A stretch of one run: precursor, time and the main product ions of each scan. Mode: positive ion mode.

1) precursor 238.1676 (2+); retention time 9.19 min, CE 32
	224.0645 -> 100
	225.0437 -> 19
	224.1687 -> 17
	223.9393 -> 14
	208.0704 -> 14
	196.9207 -> 13
	197.9290 -> 12
	229.1620 -> 10
	241.0392 -> 10
	73.0472 -> 9
	241.9519 -> 9
	84.9597 -> 9
	59.5167 -> 7
	163.8800 -> 7
	208.9560 -> 7
	107.3903 -> 7
	205.9326 -> 7
	59.5227 -> 6
	87.7457 -> 6
	100.0748 -> 6
	65.7090 -> 5
	51.4313 -> 5

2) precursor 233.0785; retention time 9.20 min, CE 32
	201.0462 -> 100
	233.0762 -> 81
	173.0488 -> 79
	219.0221 -> 48
	155.0381 -> 29
	205.0128 -> 27
	84.9599 -> 21
	189.0160 -> 19
	191.0596 -> 15
	187.0022 -> 12
	100.9913 -> 11
	99.0805 -> 10
	175.0020 -> 8
	171.0074 -> 8
	156.9915 -> 7
	183.0338 -> 7
	220.9965 -> 7
	56.9655 -> 6
	210.1665 -> 5
	224.1691 -> 4

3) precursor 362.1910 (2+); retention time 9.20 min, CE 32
	362.1912 -> 100
	701.3937 -> 14
	702.3961 -> 4
	90.5403 -> 1
	90.5546 -> 1

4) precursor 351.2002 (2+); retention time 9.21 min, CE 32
	89.0598 -> 100
	133.0860 -> 57
	525.2853 -> 55
	569.3169 -> 46
	481.2610 -> 34
	144.0769 -> 28
	177.1129 -> 27
	166.0891 -> 17
	613.3417 -> 12
	218.8691 -> 11
	336.9308 -> 11
	437.2342 -> 10
	570.3232 -> 9
	221.1382 -> 9
	188.1042 -> 9
	202.8735 -> 8
	526.2906 -> 8
	322.9546 -> 7
	67.0156 -> 6
	210.1160 -> 6
	482.2656 -> 6
	220.8832 -> 6
	283.1761 -> 5
	315.1921 -> 5
	304.9426 -> 4

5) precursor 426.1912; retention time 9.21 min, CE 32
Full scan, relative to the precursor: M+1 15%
	394.1652 -> 100
	412.1751 -> 91
	301.1432 -> 17
	271.0966 -> 16
	140.0022 -> 13
	253.0856 -> 13
	319.1514 -> 10
	368.1864 -> 8
	370.1742 -> 8
	426.1866 -> 7
	283.1319 -> 6
	235.0751 -> 6
	110.0708 -> 6
	311.1327 -> 6
	329.1410 -> 6
	188.0604 -> 5
	72.9746 -> 5
	112.1112 -> 4

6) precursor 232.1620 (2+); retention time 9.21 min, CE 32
	183.9122 -> 100
	143.0709 -> 65
	201.0482 -> 57
	200.1532 -> 44
	217.9536 -> 42
	219.0271 -> 41
	173.0484 -> 39
	199.9432 -> 34
	201.9225 -> 31
	84.0806 -> 29
	83.0853 -> 27
	55.0546 -> 26
	85.0282 -> 23
	213.9587 -> 19
	200.6560 -> 19
	173.1127 -> 17
	174.1289 -> 17
	214.1512 -> 15
	203.9392 -> 14
	189.0186 -> 13
	363.2248 -> 13
	100.1124 -> 13
	143.0924 -> 13
	86.0957 -> 12
	217.9121 -> 11
	302.8209 -> 11
	84.9589 -> 10
	352.2233 -> 9

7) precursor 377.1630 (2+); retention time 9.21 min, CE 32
	377.1625 -> 100
	356.1455 -> 9
	302.7903 -> 6
	122.7744 -> 5
	127.4970 -> 5

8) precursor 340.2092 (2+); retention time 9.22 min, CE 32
	89.0598 -> 100
	133.0861 -> 63
	80.0545 -> 21
	102.0677 -> 21
	177.1120 -> 20
	73.0284 -> 19
	124.0808 -> 13
	87.0442 -> 7
	155.0995 -> 7
	146.0947 -> 5

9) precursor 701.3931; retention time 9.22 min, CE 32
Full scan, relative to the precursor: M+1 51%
	701.3935 -> 100
	77.9267 -> 3
	77.9378 -> 1
	110.0707 -> 1

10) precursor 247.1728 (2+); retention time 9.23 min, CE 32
	238.1665 -> 100
	233.0710 -> 75
	120.0811 -> 75
	232.9275 -> 70
	184.9120 -> 66
	132.1158 -> 54
	174.1278 -> 41
	229.0757 -> 37
	229.1623 -> 36
	183.9127 -> 34
	219.0282 -> 34
	158.9271 -> 32
	218.9537 -> 31
	84.9597 -> 30
	200.9453 -> 29
	133.1021 -> 28
	219.1476 -> 28
	154.1098 -> 24
	186.9236 -> 24
	214.9609 -> 23
	214.9185 -> 22
	215.0941 -> 22
	238.6698 -> 21
	232.9743 -> 21
	189.0163 -> 19
	185.9118 -> 19
	224.1733 -> 19
	202.9210 -> 17

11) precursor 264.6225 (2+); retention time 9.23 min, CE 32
	202.9855 -> 100
	95.0858 -> 86
	220.9977 -> 86
	227.4533 -> 77
	84.9597 -> 63
	251.0017 -> 61
	232.9967 -> 55
	250.0455 -> 53
	81.0701 -> 50
	109.1014 -> 44
	251.0507 -> 43
	183.1181 -> 38
	72.9375 -> 34
	206.9149 -> 32
	234.4622 -> 30
	108.0774 -> 26

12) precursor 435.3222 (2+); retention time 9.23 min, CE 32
	426.3166 -> 100
	112.1125 -> 98
	426.8142 -> 65
	84.0809 -> 64
	129.1389 -> 33
	417.8096 -> 30
	417.3131 -> 26
	418.3024 -> 20
	427.3058 -> 18
	98.0964 -> 17
	408.7997 -> 16
	371.2615 -> 14
	286.4813 -> 14
	673.1450 -> 14
	405.8719 -> 12
	95.9516 -> 12
	196.6864 -> 11
	213.6996 -> 11
	172.9108 -> 10

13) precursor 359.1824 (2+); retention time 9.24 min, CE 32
	359.1820 -> 100
	89.0599 -> 8
	133.0855 -> 5
	337.1701 -> 4
	525.2849 -> 4
	233.0703 -> 4
	481.2551 -> 3
	569.3154 -> 3
	188.1026 -> 3
	196.0858 -> 3
	166.0908 -> 2
	277.0967 -> 2
	210.1192 -> 2
	174.0719 -> 2
	177.1150 -> 2
	85.0569 -> 2
	218.0982 -> 2
	144.0750 -> 2
	262.1266 -> 1
	71.6360 -> 1
	152.0603 -> 1
	66.5463 -> 1

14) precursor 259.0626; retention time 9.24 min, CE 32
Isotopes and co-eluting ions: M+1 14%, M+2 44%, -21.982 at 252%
	245.0470 -> 100
	227.0353 -> 19
	243.0314 -> 9
	259.0627 -> 6
	225.0202 -> 6
	72.9373 -> 5
	179.0160 -> 5
	131.0852 -> 5

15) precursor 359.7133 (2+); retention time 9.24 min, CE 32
	89.0597 -> 100
	133.0862 -> 61
	525.2907 -> 48
	569.3128 -> 44
	481.2582 -> 43
	337.1687 -> 42
	233.0695 -> 37
	188.1038 -> 31
	166.0902 -> 26
	177.1113 -> 26
	277.0977 -> 24
	144.0779 -> 22
	321.1257 -> 18
	337.6707 -> 17
	262.1261 -> 17
	218.0979 -> 17
	196.0862 -> 17
	174.0729 -> 16
	210.1181 -> 15
	240.1182 -> 13
	81.6092 -> 11

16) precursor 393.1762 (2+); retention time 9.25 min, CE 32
	217.0837 -> 100
	357.1749 -> 99
	375.1865 -> 81
	370.1735 -> 69
	349.1704 -> 60
	331.1582 -> 41
	411.2092 -> 21
	379.2098 -> 19
	348.1655 -> 12
	339.1693 -> 11
	370.6877 -> 8
	189.0083 -> 8
	233.0716 -> 8
	229.0795 -> 8
	313.1482 -> 8
	231.9449 -> 8
	82.8252 -> 7
	277.1000 -> 7

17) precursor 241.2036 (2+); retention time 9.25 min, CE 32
	241.2013 -> 100
	183.9123 -> 89
	58.0654 -> 65
	342.2645 -> 58
	227.9376 -> 32
	201.9222 -> 30
	123.1168 -> 28
	229.0018 -> 26
	227.0234 -> 23
	81.0701 -> 17
	105.0337 -> 16
	209.1135 -> 14
	229.9184 -> 10
	84.0811 -> 10
	243.0199 -> 10
	140.1442 -> 8
	223.1507 -> 8
	143.0853 -> 8
	343.2698 -> 8
	203.9386 -> 8
	95.0857 -> 7
	185.9277 -> 6
	210.9893 -> 6
	196.9232 -> 6
	145.1018 -> 5
	66.1475 -> 5
	245.0502 -> 5
	146.9183 -> 5

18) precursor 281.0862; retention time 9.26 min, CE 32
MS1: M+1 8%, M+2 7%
	267.0708 -> 100
	249.0603 -> 10
	281.0851 -> 9
	235.0451 -> 9
	130.9822 -> 8
	119.0858 -> 5

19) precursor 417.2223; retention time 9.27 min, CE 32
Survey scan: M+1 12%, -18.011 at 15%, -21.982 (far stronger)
	417.2249 -> 100
	399.2130 -> 2
	194.0893 -> 1
	80.8123 -> 1

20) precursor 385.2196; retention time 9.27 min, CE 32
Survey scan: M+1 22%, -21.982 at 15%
	385.2196 -> 100
	229.0763 -> 5
	231.0784 -> 3
	230.0764 -> 3
	123.0434 -> 2
	229.8256 -> 2
	302.7843 -> 2

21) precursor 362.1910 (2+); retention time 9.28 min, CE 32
	362.1897 -> 100
	701.3900 -> 9
	347.8629 -> 6
	105.0953 -> 5
	632.4399 -> 4

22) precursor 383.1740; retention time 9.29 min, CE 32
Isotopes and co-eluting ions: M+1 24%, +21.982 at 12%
	229.0749 -> 100
	383.1744 -> 35
	211.0642 -> 34
	247.0859 -> 15

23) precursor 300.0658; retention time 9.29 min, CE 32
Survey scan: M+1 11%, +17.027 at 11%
	286.0502 -> 100
	141.0915 -> 10
	240.0444 -> 9
	285.8596 -> 6
	211.1328 -> 5
	51.9402 -> 4
	260.0744 -> 4
	133.9820 -> 4

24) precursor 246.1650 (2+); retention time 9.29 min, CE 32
	183.9123 -> 100
	217.9538 -> 53
	224.5262 -> 39
	199.9435 -> 36
	213.9596 -> 34
	215.5210 -> 31
	201.9225 -> 24
	231.9695 -> 23
	203.9390 -> 15
	185.9273 -> 13
	225.0245 -> 12
	216.0193 -> 11
	233.0690 -> 9
	215.0185 -> 8
	168.9254 -> 8
	187.1157 -> 8
	114.1024 -> 7
	224.0248 -> 7
	165.9016 -> 6
	83.0852 -> 6
	196.1211 -> 5
	219.9337 -> 5
	157.1233 -> 4

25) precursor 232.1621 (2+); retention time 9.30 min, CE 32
	183.9131 -> 100
	201.0464 -> 89
	173.1119 -> 74
	143.0700 -> 72
	219.0231 -> 59
	173.0483 -> 56
	217.9549 -> 51
	84.0811 -> 50
	83.0860 -> 48
	55.0548 -> 37
	85.0288 -> 34
	205.0129 -> 29
	199.9443 -> 29
	201.9237 -> 28
	363.2284 -> 25
	174.1290 -> 24
	213.9587 -> 20
	86.0960 -> 18
	100.1131 -> 18
	319.2397 -> 18
	84.9600 -> 18
	214.1539 -> 16
	203.9403 -> 16
	318.0544 -> 16
	155.0388 -> 15
	99.0817 -> 14
	54.3912 -> 12
	72.5219 -> 12

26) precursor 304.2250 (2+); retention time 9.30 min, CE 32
	218.8714 -> 100
	112.1118 -> 86
	220.8835 -> 69
	129.1392 -> 61
	84.0807 -> 46
	202.8729 -> 44
	282.2305 -> 38
	304.2272 -> 36
	273.2240 -> 31
	264.2175 -> 25
	203.2225 -> 25
	265.6295 -> 23
	246.0498 -> 22
	58.0657 -> 20
	55.9344 -> 19
	216.8833 -> 18
	203.8832 -> 17
	234.9026 -> 17
	244.0504 -> 16
	517.8432 -> 16
	98.0969 -> 16
	59.2695 -> 15

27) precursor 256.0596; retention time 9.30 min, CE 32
	196.9207 -> 100
	241.9482 -> 37
	242.9310 -> 35
	214.9316 -> 33
	183.9133 -> 22
	53.9392 -> 20
	84.9593 -> 18
	203.9377 -> 17
	186.9325 -> 14
	210.9361 -> 13
	168.9252 -> 13
	88.9521 -> 13
	100.9523 -> 13
	223.9436 -> 13
	126.9687 -> 12
	185.9264 -> 11
	70.9416 -> 10
	215.9180 -> 9

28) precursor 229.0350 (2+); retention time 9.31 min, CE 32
	211.0648 -> 100
	247.0858 -> 69
	224.0252 -> 36
	197.1057 -> 30
	215.0185 -> 28
	116.0710 -> 23
	211.1184 -> 19
	243.0912 -> 18
	215.0961 -> 15
	199.0642 -> 15
	86.0962 -> 12
	167.9984 -> 10
	196.9565 -> 10
	233.1066 -> 8
	196.9189 -> 8
	204.9402 -> 8
	182.9395 -> 8
	181.0549 -> 7
	186.9313 -> 7
	119.9193 -> 7
	177.0042 -> 7
	224.5269 -> 6
	201.0803 -> 6
	215.5218 -> 5
	195.1005 -> 5
	110.0969 -> 5
	183.0704 -> 5
	216.5435 -> 5

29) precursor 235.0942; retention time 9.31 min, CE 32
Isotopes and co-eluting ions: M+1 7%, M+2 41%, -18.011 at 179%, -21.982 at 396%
	235.0926 -> 100
	207.0561 -> 8
	84.9600 -> 8
	189.0435 -> 5
	145.0175 -> 4
	202.9851 -> 4
	163.0288 -> 4
	220.9895 -> 4
	93.0699 -> 3

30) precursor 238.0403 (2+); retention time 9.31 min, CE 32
	215.0190 -> 100
	224.0230 -> 91
	224.0649 -> 75
	224.5244 -> 21
	274.0966 -> 20
	208.0699 -> 19
	167.9974 -> 14
	273.0877 -> 14
	222.0262 -> 13
	177.0037 -> 13
	223.5042 -> 12
	216.5376 -> 12
	236.0959 -> 11
	215.5219 -> 11
	119.9184 -> 9
	223.9434 -> 9
	107.0515 -> 9
	179.9189 -> 9
	208.0303 -> 9
	206.0123 -> 9
	197.9278 -> 9
	59.5165 -> 8
	174.0164 -> 8
	241.9545 -> 8
	217.0361 -> 7
	175.0424 -> 7
	73.0461 -> 7
	181.0654 -> 6

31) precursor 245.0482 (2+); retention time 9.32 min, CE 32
	224.0247 -> 100
	215.0193 -> 91
	224.5262 -> 19
	245.0484 -> 18
	215.5207 -> 17
	167.9983 -> 16
	177.0039 -> 13
	119.9184 -> 9
	222.0276 -> 9
	231.0282 -> 9
	231.0797 -> 9
	183.9123 -> 8
	206.0138 -> 7
	175.0409 -> 7
	274.0987 -> 7
	273.0918 -> 6
	217.9550 -> 4
	218.8687 -> 4
	158.9939 -> 4

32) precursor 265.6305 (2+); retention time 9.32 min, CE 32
	265.6305 -> 100
	237.9075 -> 52
	251.0493 -> 49
	220.9962 -> 48
	202.9857 -> 38
	84.9596 -> 33
	232.9941 -> 24
	274.6344 -> 23
	219.8992 -> 20
	120.9771 -> 18
	251.9250 -> 17
	162.9906 -> 17
	110.0717 -> 16
	269.0508 -> 16
	256.6263 -> 14
	84.0809 -> 12
	233.0704 -> 12
	393.1912 -> 12
	172.8874 -> 12
	242.6262 -> 11
	56.8594 -> 10
	99.7849 -> 9
	369.7454 -> 9
	153.0300 -> 9

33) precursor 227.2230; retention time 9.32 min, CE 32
	195.0993 -> 100
	209.1150 -> 67
	195.1382 -> 6
	213.0969 -> 5

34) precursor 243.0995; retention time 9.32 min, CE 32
	229.0750 -> 100
	211.0643 -> 39
	199.0645 -> 6
	181.0539 -> 4

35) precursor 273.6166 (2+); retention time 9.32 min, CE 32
	258.9006 -> 100
	202.9125 -> 58
	259.0636 -> 56
	220.8834 -> 36
	245.0462 -> 34
	191.1075 -> 28
	241.0534 -> 27
	264.2209 -> 27
	218.8682 -> 26
	230.9073 -> 25
	112.1124 -> 22
	219.8740 -> 21
	264.7184 -> 19
	255.7072 -> 17
	240.8887 -> 17
	259.9043 -> 16
	202.8735 -> 16
	181.0643 -> 16
	227.0356 -> 15
	155.0846 -> 15
	183.9134 -> 14
	213.6769 -> 13
	250.6125 -> 12
	67.9352 -> 12
	129.1397 -> 12
	221.8861 -> 11
	203.8772 -> 11
	216.8913 -> 11

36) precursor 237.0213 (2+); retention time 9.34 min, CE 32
	223.0634 -> 100
	207.0705 -> 21
	235.0921 -> 19
	222.9702 -> 14
	73.0469 -> 13
	107.0521 -> 10
	207.0260 -> 9
	192.9640 -> 7
	177.0881 -> 6
	204.9652 -> 6
	59.2656 -> 6
	59.2729 -> 6
	255.0891 -> 5
	91.0567 -> 5
	225.0790 -> 5
	109.1012 -> 4
	174.9535 -> 4

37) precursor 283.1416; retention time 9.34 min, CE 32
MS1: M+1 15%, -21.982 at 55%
	283.1438 -> 100
	269.0662 -> 7
	84.9594 -> 2
	268.9867 -> 1
	254.8838 -> 1

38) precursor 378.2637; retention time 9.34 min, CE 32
	105.0455 -> 100
	113.9551 -> 94

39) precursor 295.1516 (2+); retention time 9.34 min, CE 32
	250.8928 -> 100
	259.1442 -> 81
	236.8791 -> 75
	248.9033 -> 66
	268.9063 -> 62
	208.8856 -> 59
	249.0452 -> 57
	84.0812 -> 56
	281.9134 -> 51
	254.8896 -> 33
	213.8884 -> 32
	190.8730 -> 32
	145.0654 -> 30
	262.8965 -> 30
	218.8680 -> 29
	245.0482 -> 29
	195.8763 -> 27
	269.8800 -> 23
	226.8995 -> 22
	84.9596 -> 22
	177.8645 -> 20
	117.0705 -> 18
	128.0702 -> 17
	129.8910 -> 17
	148.8550 -> 16
	71.0387 -> 15
	248.9715 -> 14
	137.4407 -> 14

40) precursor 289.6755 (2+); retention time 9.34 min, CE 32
	258.0550 -> 100
	229.0755 -> 57
	271.1698 -> 53
	276.0660 -> 36
	281.1696 -> 25
	272.1643 -> 22
	131.0862 -> 18
	211.0641 -> 15
	145.1011 -> 14
	225.1640 -> 12
	55.9346 -> 12
	119.0855 -> 12
	243.0897 -> 11
	128.9635 -> 11
	177.0915 -> 11
	169.1012 -> 10
	243.1750 -> 10
	117.0699 -> 10
	95.0861 -> 10
	84.0443 -> 9
	72.9378 -> 8
	85.0279 -> 8
	185.1319 -> 8
	247.0860 -> 7
	91.0541 -> 7
	105.0700 -> 7
	107.0851 -> 7
	183.1182 -> 7

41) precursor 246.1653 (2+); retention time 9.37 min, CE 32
	183.9124 -> 100
	217.9544 -> 48
	213.9594 -> 34
	199.9438 -> 31
	201.9227 -> 22
	231.9707 -> 21
	203.9389 -> 14
	185.9284 -> 13
	114.1037 -> 9
	187.1171 -> 8
	168.9250 -> 7
	83.0853 -> 7
	196.1208 -> 7
	165.9016 -> 6
	167.9174 -> 5
	219.9334 -> 5

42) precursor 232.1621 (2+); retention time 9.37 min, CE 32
	183.9131 -> 100
	201.0479 -> 72
	143.0698 -> 61
	217.9530 -> 59
	173.0512 -> 56
	219.0235 -> 56
	173.1122 -> 48
	84.0808 -> 42
	83.0856 -> 41
	85.0289 -> 33
	201.9238 -> 33
	84.9597 -> 25
	205.0105 -> 23
	214.1522 -> 22
	55.0545 -> 22
	174.1276 -> 21
	199.9461 -> 20
	100.1125 -> 20
	363.2227 -> 19
	173.0795 -> 18
	234.1530 -> 16
	171.0054 -> 15
	81.0700 -> 15
	203.9372 -> 14
	155.0400 -> 14
	213.9599 -> 13
	187.0027 -> 12
	136.4645 -> 12

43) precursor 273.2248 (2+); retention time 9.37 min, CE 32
	258.9003 -> 100
	202.9118 -> 55
	220.8841 -> 31
	218.8670 -> 29
	263.6057 -> 25
	230.9061 -> 21
	202.8721 -> 17
	240.6011 -> 15
	264.2206 -> 14
	219.8752 -> 13
	240.8925 -> 12
	84.9592 -> 10
	51.9402 -> 10
	112.1119 -> 10
	203.8788 -> 9
	259.0630 -> 9
	229.1322 -> 8
	58.0653 -> 8
	67.9354 -> 7
	145.1005 -> 7
	245.0414 -> 7
	201.8670 -> 7
	259.9043 -> 7
	264.7151 -> 7
	184.9021 -> 6
	102.9480 -> 6
	191.1066 -> 6
	241.1043 -> 6

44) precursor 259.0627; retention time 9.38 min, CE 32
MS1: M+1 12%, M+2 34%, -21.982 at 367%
	245.0469 -> 100
	227.0339 -> 19
	212.9477 -> 8
	243.0321 -> 8
	84.9600 -> 7
	218.8688 -> 5
	179.0156 -> 5
	225.0204 -> 4

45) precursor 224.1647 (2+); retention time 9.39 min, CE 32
	226.0437 -> 100
	224.1685 -> 29
	227.0414 -> 14
	215.1594 -> 13
	228.0234 -> 9
	167.1128 -> 8
	149.9618 -> 6
	208.0327 -> 5
	210.1688 -> 5
	195.9135 -> 5

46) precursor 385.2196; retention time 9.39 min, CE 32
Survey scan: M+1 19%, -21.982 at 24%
	385.2197 -> 100
	332.3580 -> 1
	123.0409 -> 1

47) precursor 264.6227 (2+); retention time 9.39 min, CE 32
	264.6228 -> 100
	110.0714 -> 12
	242.1119 -> 9
	273.6273 -> 9
	241.6194 -> 9
	220.9971 -> 8
	255.6179 -> 6
	156.0767 -> 5
	373.1673 -> 4
	251.0056 -> 4
	202.9858 -> 4
	227.4500 -> 3
	233.1136 -> 3
	232.9941 -> 3
	84.9599 -> 3
	95.0601 -> 3
	391.1812 -> 3
	274.1292 -> 2
	242.6191 -> 2
	280.6369 -> 2
	232.6128 -> 2
	237.1192 -> 2
	243.1207 -> 2
	197.0132 -> 2
	250.0453 -> 2
	83.0614 -> 2
	220.0016 -> 2
	61.1544 -> 1

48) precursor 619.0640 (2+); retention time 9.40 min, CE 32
	173.1281 -> 100
	86.0966 -> 58
	129.1022 -> 36
	201.1222 -> 31
	207.1136 -> 24
	819.4262 -> 22
	101.0709 -> 21
	120.0812 -> 17
	110.0722 -> 15
	818.9439 -> 14
	128.1086 -> 11
	174.1320 -> 9
	186.1236 -> 9
	185.1663 -> 8
	87.0559 -> 8
	130.0508 -> 8
	210.1136 -> 7
	302.8004 -> 7
	276.1299 -> 6
	116.0713 -> 6
	264.1236 -> 6
	371.2156 -> 5
	159.5057 -> 5
	165.8168 -> 5

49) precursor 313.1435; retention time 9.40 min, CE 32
	299.0614 -> 100
	91.0544 -> 31
	281.0508 -> 25
	149.0229 -> 18
	283.0315 -> 16
	297.0437 -> 7
	295.1705 -> 5
	265.0172 -> 5
	277.1569 -> 5
	296.9594 -> 5
	266.9976 -> 5
	73.0464 -> 4

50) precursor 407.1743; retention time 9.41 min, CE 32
	407.1804 -> 100
	389.1632 -> 37
	345.1355 -> 17
	371.1532 -> 14

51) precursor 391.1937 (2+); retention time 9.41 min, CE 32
	149.0235 -> 100
	373.1999 -> 63
	759.3987 -> 36
	701.3923 -> 27
	329.2092 -> 13
	362.1915 -> 13
	97.7923 -> 12
	760.3872 -> 12
	167.0336 -> 12
	97.8063 -> 12
	71.0856 -> 10

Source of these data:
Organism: Homo sapiens
Mass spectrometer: Thermo Q Exactive HF-X Orbitrap
Preparation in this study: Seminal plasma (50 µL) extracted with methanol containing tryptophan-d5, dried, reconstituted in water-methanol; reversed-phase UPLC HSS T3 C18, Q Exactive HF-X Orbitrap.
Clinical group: low semen quality
Birth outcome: Not-live birth
Material: seminal plasma
This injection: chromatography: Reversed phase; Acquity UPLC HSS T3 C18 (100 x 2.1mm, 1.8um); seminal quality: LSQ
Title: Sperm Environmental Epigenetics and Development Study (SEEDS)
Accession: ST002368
